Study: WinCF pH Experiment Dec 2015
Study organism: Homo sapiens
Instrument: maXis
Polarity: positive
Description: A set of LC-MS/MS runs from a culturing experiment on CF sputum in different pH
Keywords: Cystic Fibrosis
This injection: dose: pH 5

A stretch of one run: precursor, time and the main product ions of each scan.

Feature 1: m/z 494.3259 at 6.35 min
strong (>30%): 184.0695
medium (5-30%): 104.1061 106.0661 124.9991 135.0012 157.1346 180.0714 181.0304 185.0714 203.0464 214.2617 215.0539 235.0450 273.1067 282.3095 285.0618 293.0721 311.2728 338.1904 409.1168 451.1672 477.8312

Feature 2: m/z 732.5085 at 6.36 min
strong (>30%): 184.0715 318.2952 437.1860
medium (5-30%): 133.0886 151.0765 185.0690 203.0860 300.2728 315.1165 316.1194 319.2946 321.0801 337.1085 341.2903 365.1387 420.1799 438.2028 453.1794 494.3367 522.2476 589.5471 634.5753

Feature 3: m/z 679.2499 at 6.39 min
strong (>30%): 337.1032 365.1332
medium (5-30%): 121.0737 138.0487 186.0667 242.1877 276.1509 302.3054 314.9896 333.2042 337.2042 338.1136 339.1096 362.2046 363.2510 366.1401 367.1393 367.2884 373.0715 395.2673 517.2037 677.3510

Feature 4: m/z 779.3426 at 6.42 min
strong (>30%): 365.1354 437.1951 438.1933
medium (5-30%): 184.0819 216.9297 264.1502 288.0570 307.2927 311.2186 364.0381 365.2377 366.1392 367.2693 368.1766 464.3009 491.0804 495.4426 497.2451 518.2531 574.1215 605.0211 777.6983

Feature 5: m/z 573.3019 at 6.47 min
strong (>30%): 313.2726 314.2768
medium (5-30%): 155.0069 173.0178 192.1794 231.0452 239.2411 257.2415 265.1656 317.0657 409.7161 433.2357
weak (<5%): 131.0076 179.1097 221.2198 264.2761 321.2439 335.0681 379.2170 439.1922 458.1783 527.3253

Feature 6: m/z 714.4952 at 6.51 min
strong (>30%): 282.2765 300.2859
medium (5-30%): 119.0925 120.0676 124.9942 187.1098 239.2394 252.2997 282.3470 283.2813 299.1204 313.2635 393.1837 419.1846 437.1848 476.2690 526.7769 543.3138 559.4132 577.5151 595.2770 619.2410

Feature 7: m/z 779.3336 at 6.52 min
strong (>30%): 184.0779 365.1363 395.2718 437.1908
medium (5-30%): 126.0521 185.0704 194.0112 227.2270 281.1455 283.2762 304.1855 332.3343 337.1207 337.2755 363.2516 366.1385 367.1347 427.9136 437.2579 438.1957 502.2766 503.2305

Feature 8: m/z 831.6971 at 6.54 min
strong (>30%): 184.0712
medium (5-30%): 138.0535 185.0738 186.0699 217.0617 267.1313 275.2038 282.2631 334.1014 365.9754 371.1544 413.3301 419.1798 420.1830 437.1904 438.2046 441.4914 446.3417 454.2790 455.1585 518.3104 520.2241

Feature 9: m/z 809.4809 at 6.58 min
strong (>30%): 395.2749 437.1930 438.1957
medium (5-30%): 184.0701 396.2735 397.2731
weak (<5%): 124.9985 275.9362 337.2627 393.2700 423.5161 433.9506 435.0943 492.2486 564.3133 673.6236 707.2400

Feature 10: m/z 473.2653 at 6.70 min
strong (>30%): 433.2300
medium (5-30%): 107.0880 109.0990 119.0850 131.9078 145.9924 161.1342 163.0755 185.0240 221.0923 241.9461 273.0539 298.2848 328.1068 339.2292 349.2689 396.1961 397.1900 415.2144 423.3027 426.2322 427.7480

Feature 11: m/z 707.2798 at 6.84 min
strong (>30%): 365.1330
medium (5-30%): 104.1105 133.0588 133.0817 144.0784 159.0693 184.0676 264.2697 355.2764 357.1561 357.2350 366.1331 396.6833 407.1758 420.1962 524.1847 645.2261 673.3394
weak (<5%): 177.1146 185.0733 421.2401 587.1794

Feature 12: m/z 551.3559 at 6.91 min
strong (>30%): 551.3547
medium (5-30%): 131.1600 138.1396 148.0544 149.0163 184.0650 201.0907 251.0816 286.3082 299.1299 310.2300 315.2361 316.8831 365.1384 366.1458 382.3511 413.3130 450.7573 491.2339 508.3393 509.2361 549.4042

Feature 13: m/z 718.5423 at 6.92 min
strong (>30%): 184.0697 578.5306
medium (5-30%): 131.0712 133.0839 261.1601 265.2657 268.9533 282.2725 291.2233 301.6693 308.2932 322.2837 329.0149 333.2509 365.1211 419.1782 421.2306 485.2512 497.3154 560.8373 577.4264 577.5184

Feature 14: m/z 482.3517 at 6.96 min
strong (>30%): 104.1052 184.0704 310.3107 339.2812 341.3004 342.3140
medium (5-30%): 104.1282 105.1156 110.1022 124.9964 135.1192 138.0955 140.0600 141.1656 142.0243 163.1215 192.1107 216.1604 240.0961 265.2986 285.2758 359.0563

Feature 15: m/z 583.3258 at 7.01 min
strong (>30%): 155.0108 242.2794 286.3115 341.3061
medium (5-30%): 59.0067 98.9843 109.0317 109.0964 139.0785 145.0507 156.0094 163.0735 164.9319 177.1109 177.1705 184.0703 243.2876 251.2273 287.3063 342.3149 433.8092 435.3206

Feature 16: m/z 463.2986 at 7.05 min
strong (>30%): 463.2939
medium (5-30%): 97.1044 121.0624 163.0169 164.0185 184.0696 200.0740 210.9625 211.1214 215.9668 225.1779 231.1353 243.1470 257.1179 269.0736 276.7451 311.3124 340.1584 356.2467 365.1374 405.2567 458.2496

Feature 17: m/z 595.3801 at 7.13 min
strong (>30%): 184.0718 595.3801
medium (5-30%): 243.0576 244.1063 245.2257 280.3155 293.2085 298.2403 309.2750 311.2414 313.1397 315.1763 317.2094 319.1308 319.1806 324.3655 337.1887 365.1348 427.2714 428.8096 433.3457 513.8766

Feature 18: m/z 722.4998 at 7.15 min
strong (>30%): 133.0829 177.1102 184.0708 291.2327 578.5341
medium (5-30%): 135.1196 192.1132 209.1097 247.2000 253.1429 263.1636 265.1678 292.2321 335.2583 353.2172 421.0237 437.8184 577.5368 579.3237 579.5233 705.4494 722.5016

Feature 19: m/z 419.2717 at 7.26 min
strong (>30%): 419.2744
medium (5-30%): 121.0232 123.1185 142.0564 143.0611 145.0941 155.1125 160.0736 161.0963 167.0726 168.0762 171.0603 173.1316 184.0688 252.1537 253.7408 293.1278 294.1515 310.3805 333.1545 339.2204 357.2245

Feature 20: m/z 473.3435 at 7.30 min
strong (>30%): 473.3416
medium (5-30%): 110.0792 111.1203 119.0871 137.0997 140.0694 143.0637 186.0694 254.1594 255.0793 270.3136 279.1985 289.7058 303.1873 308.1819 331.2133 357.1638 393.1910 396.3984 411.2427 419.2393 433.1516

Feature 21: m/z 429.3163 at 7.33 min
strong (>30%): 429.3181
medium (5-30%): 109.1021 111.0764 112.9869 129.1057 131.0851 132.1045 150.1057 154.0550 156.1355 156.1595 160.1242 168.0766 174.1474 175.1177 180.9557 297.2762 322.2178 324.3264 331.2213 350.2883 379.1710

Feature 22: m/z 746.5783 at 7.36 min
strong (>30%): 184.0719 605.5512
medium (5-30%): 133.0819 134.0952 144.0679 168.0663 185.0795 204.0852 267.0988 339.2979 341.2688 546.3324 603.5284 604.5389 605.6015 606.5547 607.5660
weak (<5%): 109.1054 142.9403 239.0856 330.1850 339.2758

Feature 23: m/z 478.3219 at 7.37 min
strong (>30%): 478.3187
weak (<5%): 119.9935 120.0872 129.1351 133.0918 138.0582 173.9806 185.0677 204.0166 215.0233 229.1308 259.0319 315.1910 321.1589 334.6795 341.2997 374.2593 416.2453 434.2340 439.8431 449.2711 450.2268

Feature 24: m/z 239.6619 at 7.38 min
strong (>30%): 95.0847 109.1001 113.0969 119.0902 123.0791 123.1144 125.0342 127.0764 138.0395 151.0857 157.1082 163.1089 165.1031 169.1609 173.1293 182.0914 189.1028 197.1248 203.1119 204.1193 218.1335 223.1579

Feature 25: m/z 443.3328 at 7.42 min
strong (>30%): 443.3349
medium (5-30%): 109.1032 110.1022 112.1095 123.1099 155.0097 173.1340 174.1325 180.9636 182.9910 184.0682 258.0438 262.2667 273.0345 286.3253 295.1938 307.2334 321.1443 344.2053 359.2407 388.3182 390.7901

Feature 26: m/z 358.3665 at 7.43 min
strong (>30%): 358.3663
medium (5-30%): 106.0860 115.0500 119.0892 121.1021 127.0001 128.1069 133.0657 143.9783 148.1102 149.1305 161.0587 161.0915 161.1395 172.1132 184.0732 185.1290 187.0905 189.1189 195.0646 277.1329 340.3584

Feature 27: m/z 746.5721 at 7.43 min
strong (>30%): 184.0708
medium (5-30%): 204.0800 265.2546 603.5244 604.5349 605.5521 606.5486 607.5574
weak (<5%): 232.1223 338.3112 341.3040 483.3400 606.1561

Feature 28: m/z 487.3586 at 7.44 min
strong (>30%): 487.3576
medium (5-30%): 104.1079 121.0979 131.0305 133.0705 145.1113 156.0726 162.1000 163.0988 172.0664 197.0690 226.0956 280.1696 281.1687 291.1358 319.2166 341.2467 357.2430 359.1431 429.1521 445.2545 449.2107

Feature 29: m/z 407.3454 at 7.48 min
strong (>30%): 184.0722 264.2670
medium (5-30%): 99.0812 133.0843 150.0523 177.1653 224.1658 232.9108 262.2443 283.1424 313.1966 331.2169 347.2258 349.1826 349.2959 359.2413 368.1123 373.2103 397.2704 397.7896 405.2826 405.3706

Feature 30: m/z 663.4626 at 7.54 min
strong (>30%): 184.0707 663.4607
medium (5-30%): 133.0832 266.9096 291.2129 294.1684 307.2606 318.1545 335.2205 335.2513 335.3333 336.9151 337.0997 349.1820 356.1043 415.2953 433.8253 454.8898 471.4162 482.2687 522.3920 553.3949
